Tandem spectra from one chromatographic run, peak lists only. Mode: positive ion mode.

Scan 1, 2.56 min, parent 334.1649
236.176:30 273.125:12 288.090:12 288.126:24 289.116:15 290.147:13 298.113:11 306.135:18 316.084:14 316.130:277 316.155:27 317.114:22 317.150:12 334.166:999

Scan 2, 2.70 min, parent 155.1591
91.054:165 92.060:273 121.098:745 155.159:999

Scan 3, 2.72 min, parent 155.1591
91.054:151 92.060:253 121.098:702 155.159:999

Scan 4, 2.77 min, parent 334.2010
236.163:8 260.129:6 270.112:7 288.083:10 288.124:13 289.117:6 298.107:6 306.133:8 316.082:9 316.117:38 316.159:21 317.111:9 317.148:10 334.200:999

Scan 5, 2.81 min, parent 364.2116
275.138:6 300.089:6 300.125:10 318.098:9 318.136:22 319.128:6 320.188:5 328.119:10 332.186:13 336.110:5 336.143:6 346.093:14 346.133:34 346.168:13 346.203:11 347.125:10 347.155:8 364.212:999

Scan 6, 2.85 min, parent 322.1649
258.111:6 276.085:8 276.121:15 286.106:6 304.082:17 304.119:24 304.156:12 322.165:999

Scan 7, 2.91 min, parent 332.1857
173.128:14 258.114:5 286.109:14 287.138:5 288.169:6 300.063:5 304.116:8 314.106:21 314.144:18 314.177:7 315.134:10 332.185:999

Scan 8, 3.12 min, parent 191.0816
145.101:6 147.055:130 163.075:6 173.107:16 191.082:999

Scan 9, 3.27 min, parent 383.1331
184.096:504 231.100:68 259.095:78 277.107:77 301.106:133 319.119:162 320.108:103 321.144:72 323.121:90 337.136:221 347.123:165 348.105:86 351.036:120 351.115:88 365.130:670 365.171:151 366.117:78 383.131:999

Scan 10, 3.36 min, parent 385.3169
215.106:145 269.117:142 295.133:146 311.129:172 321.111:206 321.147:136 322.131:151 322.247:631 325.143:174 335.126:186 339.125:301 339.163:327 340.258:999 349.146:338 350.128:181 357.137:192 367.120:358 367.162:746

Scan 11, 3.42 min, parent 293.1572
105.033:37 171.121:916 172.124:68 275.147:51 293.157:999

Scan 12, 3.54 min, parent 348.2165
196.133:5 284.131:5 288.125:5 302.104:9 302.140:17 320.144:5 330.098:11 330.136:29 330.171:12 330.207:7 331.130:6 348.216:999

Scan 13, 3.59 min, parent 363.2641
363.156:26 363.201:244 363.263:999

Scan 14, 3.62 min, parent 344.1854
148.112:212 149.115:13 158.072:90 159.080:44 160.088:16 200.973:16 204.078:59 216.968:12 238.988:21 284.994:128 285.997:14 344.185:999

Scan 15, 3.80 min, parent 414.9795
85.028:293 91.020:301 124.852:280 185.026:927 203.036:804 281.117:263 330.954:290 341.141:263 351.124:296 355.157:909 357.690:273 359.161:258 369.138:869 369.175:390 371.114:404 387.150:487 397.133:999 397.173:880

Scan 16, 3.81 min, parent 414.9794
85.028:551 185.026:873 203.037:918 369.138:556 369.173:488 397.134:760 397.175:999

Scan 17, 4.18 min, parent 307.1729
185.136:999 186.139:84 307.172:742

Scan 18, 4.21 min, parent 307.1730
185.136:999 186.139:84 307.173:742

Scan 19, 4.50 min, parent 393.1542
269.116:47 283.131:59 285.147:45 287.126:59 301.142:78 311.126:59 313.140:47 315.121:45 329.137:136 329.173:47 331.151:45 333.133:64 347.148:140 357.131:90 357.169:42 375.143:197 375.189:60 393.150:999

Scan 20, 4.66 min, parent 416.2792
138.127:51 177.151:63 178.159:37 190.159:206 259.132:36 274.216:420 275.219:76 380.257:100 398.268:884 399.271:248 416.281:999

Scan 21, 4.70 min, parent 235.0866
111.053:5 151.039:13 161.096:8 175.075:11 175.111:10 189.090:12 189.127:11 207.117:9 217.048:6 217.099:26 217.120:15 223.049:5 235.087:999

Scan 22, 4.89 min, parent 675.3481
176.106:265 177.111:39 206.117:30 234.112:33 601.346:227 602.350:118 603.352:18 675.346:999

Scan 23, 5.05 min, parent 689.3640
190.122:254 191.126:31 220.133:107 221.136:12 248.128:222 249.130:28 307.164:26 615.362:202 616.365:78 689.362:999

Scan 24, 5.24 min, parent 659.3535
176.107:254 177.110:43 206.117:39 234.112:45 585.352:206 586.355:115 587.359:20 659.352:999

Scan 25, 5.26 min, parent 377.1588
223.144:47 257.174:36 258.177:50 271.131:67 285.147:58 289.141:37 295.132:39 299.127:46 313.143:87 315.158:46 317.138:57 331.153:128 341.137:60 341.174:40 359.147:173 359.186:64 360.217:42 377.156:999

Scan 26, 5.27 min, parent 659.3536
176.106:219 177.111:18 206.117:32 234.112:31 585.351:208 586.356:49 659.352:999

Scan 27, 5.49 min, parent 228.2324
200.104:7 228.232:999

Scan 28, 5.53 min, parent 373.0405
175.099:130 201.114:85 214.086:62 229.109:270 327.158:61 355.152:68 355.190:46 356.013:999 373.038:91

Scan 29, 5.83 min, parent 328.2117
80.963:255 223.133:290 264.162:174 265.143:500 268.142:285 268.177:173 282.115:379 282.156:472 283.153:999 284.170:282 293.141:267 300.164:622 310.073:394 310.111:457 310.147:710 310.185:351 311.032:179 313.123:288

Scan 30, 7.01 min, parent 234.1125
74.023:42 100.039:118 135.080:328 145.065:56 145.101:100 147.080:216 155.085:74 161.096:347 166.041:44 173.096:999 190.041:156 194.035:49 198.046:80 214.041:144 218.036:45 222.046:179 234.114:843

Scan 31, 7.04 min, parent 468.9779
169.013:52 174.067:112 175.075:47 186.016:20 300.971:10 324.062:8 326.951:12 342.073:12 468.977:999

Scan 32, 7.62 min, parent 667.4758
209.077:10 463.374:35 464.378:11 553.404:9 649.463:36 650.467:13 667.473:999

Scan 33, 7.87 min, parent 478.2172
112.112:999 238.216:87 332.293:48 350.304:465 478.214:130

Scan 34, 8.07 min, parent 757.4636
106.920:98 112.026:76 137.879:64 164.157:68 168.951:74 201.091:79 292.831:74 389.823:67 444.156:68 447.692:68 502.039:70 661.435:76 669.241:65 679.429:282 697.440:624 721.279:71 739.443:205 757.466:999

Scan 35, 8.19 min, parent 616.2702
236.149:105 470.347:284 488.357:999

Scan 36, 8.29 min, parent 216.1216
71.085:103 102.000:59 103.004:45 103.996:852 216.120:999

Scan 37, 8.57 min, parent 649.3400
59.915:44 71.012:49 80.030:40 97.115:48 165.090:49 166.819:52 177.090:92 196.180:51 200.201:57 205.085:47 228.267:52 370.080:56 487.281:116 565.056:53 577.350:159 577.968:53 649.348:999

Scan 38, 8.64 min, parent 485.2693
139.015:231 213.052:90 285.242:999 286.245:126 405.239:50

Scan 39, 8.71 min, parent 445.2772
87.119:9 87.124:9 89.873:8 117.088:8 149.986:8 153.010:11 169.144:8 178.088:9 313.234:17 342.740:9 372.347:9 420.216:9 430.090:16 431.999:14 433.002:17 445.276:999

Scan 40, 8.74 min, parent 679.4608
74.089:8 104.106:24 105.109:7 134.944:6 167.107:6 184.073:129 185.076:29 199.061:8 202.926:10 215.248:7 227.106:7 313.177:6 331.293:7 341.173:6 458.093:7 538.515:12 600.565:7 679.458:999

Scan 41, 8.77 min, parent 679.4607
60.061:14 65.078:14 66.097:12 117.852:13 149.097:16 167.106:13 184.073:221 185.077:35 202.045:13 218.916:14 255.818:16 259.993:14 357.207:15 386.093:15 508.790:15 518.397:14 658.400:16 679.458:999

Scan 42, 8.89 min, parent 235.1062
111.053:175 151.039:484 235.106:999

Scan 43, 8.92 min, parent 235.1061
111.053:160 151.039:442 235.106:999

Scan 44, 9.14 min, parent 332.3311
91.054:35 119.085:493 136.112:102 212.237:151 214.253:22 240.268:50 332.333:999

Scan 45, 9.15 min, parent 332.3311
119.085:676 136.112:71 212.237:186 214.252:34 240.268:38 332.333:999

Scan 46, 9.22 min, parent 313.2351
57.070:9 71.085:13 81.070:8 83.085:8 85.101:11 95.085:13 109.101:10 149.095:6 185.131:6 191.107:9 201.091:6 239.084:10 253.157:7 257.246:6 259.170:7 295.146:10 295.168:11 313.235:999

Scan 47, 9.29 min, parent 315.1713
153.102:34 154.108:417 170.086:773 171.089:56 186.165:34 315.171:999

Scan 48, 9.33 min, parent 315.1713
114.961:26 153.102:27 154.108:335 170.085:640 186.165:29 283.114:34 297.334:54 315.170:999

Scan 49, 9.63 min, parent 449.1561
383.097:55 403.123:203 408.126:111 421.134:639 426.139:999 444.149:632 449.155:157

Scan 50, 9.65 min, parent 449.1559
383.097:73 403.123:221 408.127:128 421.134:738 426.139:999 444.150:636 449.154:157

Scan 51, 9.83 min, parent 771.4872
184.073:999 771.484:947

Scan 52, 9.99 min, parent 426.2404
98.096:233 126.091:999 426.239:491

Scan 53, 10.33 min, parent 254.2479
58.926:14 66.997:12 68.958:13 93.072:14 120.132:15 158.014:55 159.114:16 162.910:14 170.053:17 172.030:44 182.015:134 206.015:16 210.009:18 230.015:26 234.008:23 237.281:15 239.085:24 254.247:999

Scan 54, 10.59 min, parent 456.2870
98.096:141 156.138:999 456.285:123

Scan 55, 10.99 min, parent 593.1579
81.070:314 99.896:279 101.065:275 104.953:276 113.983:321 126.019:301 231.138:286 240.926:409 301.762:453 312.364:292 325.162:795 327.076:473 344.096:304 353.245:726 406.189:324 420.740:292 479.555:308 533.251:999

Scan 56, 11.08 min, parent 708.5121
439.202:91 495.265:917 551.327:999 607.389:338 663.454:52

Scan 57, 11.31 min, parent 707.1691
57.977:27 93.918:30 125.884:25 132.875:29 146.008:31 152.021:34 161.072:29 188.081:32 195.168:31 214.150:29 218.268:35 294.156:28 297.361:30 516.292:28 646.066:28 649.257:29 703.410:28 707.166:999

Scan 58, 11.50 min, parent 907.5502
95.976:41 123.862:41 184.233:41 280.149:41 311.157:46 385.179:43 533.253:669 575.252:40 585.163:40 592.266:428 593.274:757 866.815:43 871.570:999 884.095:58 907.558:48

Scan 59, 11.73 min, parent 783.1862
63.936:5 192.936:5 216.902:5 222.003:5 445.331:6 532.391:5 555.208:5 561.115:5 643.394:5 673.669:6 768.153:9 783.184:999

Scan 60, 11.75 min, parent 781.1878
75.883:27 107.012:29 127.119:29 175.860:29 175.873:27 184.072:47 195.220:26 196.247:29 237.050:29 241.153:27 312.222:29 315.661:27 333.063:28 350.839:33 379.135:26 481.673:34 781.183:999

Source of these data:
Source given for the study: environmental samples
Acquired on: LTQ Orbitrap Elite
Setting: pier ocean water
Material: seawater or river water
Extract: PPL solid-phase extraction
Latitude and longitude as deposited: 32.87 N, 117.26 W
Method: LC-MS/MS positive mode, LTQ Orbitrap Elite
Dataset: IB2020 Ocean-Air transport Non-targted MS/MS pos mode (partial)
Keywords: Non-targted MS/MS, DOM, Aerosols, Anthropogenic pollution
